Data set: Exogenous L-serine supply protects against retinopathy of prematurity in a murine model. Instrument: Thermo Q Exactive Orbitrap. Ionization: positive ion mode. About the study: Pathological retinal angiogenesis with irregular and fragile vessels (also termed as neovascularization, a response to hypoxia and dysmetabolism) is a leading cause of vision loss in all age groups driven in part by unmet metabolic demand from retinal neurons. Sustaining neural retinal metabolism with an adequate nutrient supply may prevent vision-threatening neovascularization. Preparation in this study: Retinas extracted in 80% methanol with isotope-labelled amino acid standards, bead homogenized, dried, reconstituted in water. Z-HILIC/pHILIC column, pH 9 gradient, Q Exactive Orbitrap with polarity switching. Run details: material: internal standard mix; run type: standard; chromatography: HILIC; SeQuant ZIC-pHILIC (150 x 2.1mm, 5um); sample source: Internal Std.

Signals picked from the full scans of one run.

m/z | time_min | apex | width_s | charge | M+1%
95.0608 | 5.40 | 1.5e5 | 6 | - | -
85.0765 | 5.40 | 1.4e5 | 6 | - | -
154.0970 | 5.40 | 1.4e5 | 6 | - | -
117.0659 | 5.40 | 1.4e5 | 7 | - | -
85.0401 | 5.40 | 1.3e5 | 6 | - | -
138.0660 | 5.40 | 1.3e5 | 6 | - | -
111.0555 | 5.40 | 1.3e5 | 6 | - | -
152.0815 | 5.40 | 1.2e5 | 6 | - | -
125.0821 | 5.40 | 1.2e5 | 6 | - | -
156.0764 | 5.40 | 1.2e5 | 6 | - | -
109.0762 | 5.40 | 1.0e5 | 6 | - | -
153.0767 | 5.40 | 9.3e4 | 6 | - | -
127.0865 | 5.40 | 9.1e4 | 6 | - | -
99.0669 | 5.40 | 8.7e4 | 6 | - | -
167.0922 | 5.40 | 8.7e4 | 6 | - | -
141.0768 | 5.40 | 8.7e4 | 8 | - | -
170.0919 | 5.40 | 8.5e4 | 6 | - | -
179.0922 | 5.40 | 8.2e4 | 8 | - | -
123.0665 | 5.40 | 8.1e4 | 6 | - | -
149.0818 | 5.40 | 8.0e4 | 6 | - | -
108.0559 | 5.40 | 7.6e4 | 6 | - | -
131.0814 | 5.40 | 7.1e4 | 6 | - | -
163.0974 | 5.40 | 7.1e4 | 7 | - | -
166.0971 | 5.40 | 6.6e4 | 118 | - | -
96.0560 | 5.40 | 6.6e4 | 6 | - | -
142.0609 | 5.40 | 6.5e4 | 10 | - | -
115.0867 | 5.40 | 6.2e4 | 6 | - | -
165.0767 | 5.40 | 6.0e4 | 11 | - | -
223.9491 | 5.44 | 2.0e6 | 21 | 1 | 4
303.9243 | 5.44 | 3.1e5 | 17 | 1 | 5
227.9430 | 5.44 | 6.6e4 | 21 | - | -
182.9222 | 5.47 | 7.0e4 | 23 | - | -
88.0220 | 5.57 | 4.3e5 | 42 | 1 | 3
271.9522 | 5.60 | 1.9e5 | 18 | - | -
273.9507 | 5.64 | 7.2e4 | 18 | - | -
148.0964 | 5.66 | 1.9e5 | 22 | 1 | 6
239.1746 | 5.66 | 5.8e4 | 14 | - | -
98.0716 | 5.68 | 3.1e5 | 5 | - | -
112.0871 | 5.68 | 1.2e5 | 5 | - | -
137.0820 | 5.68 | 7.3e4 | 5 | - | -
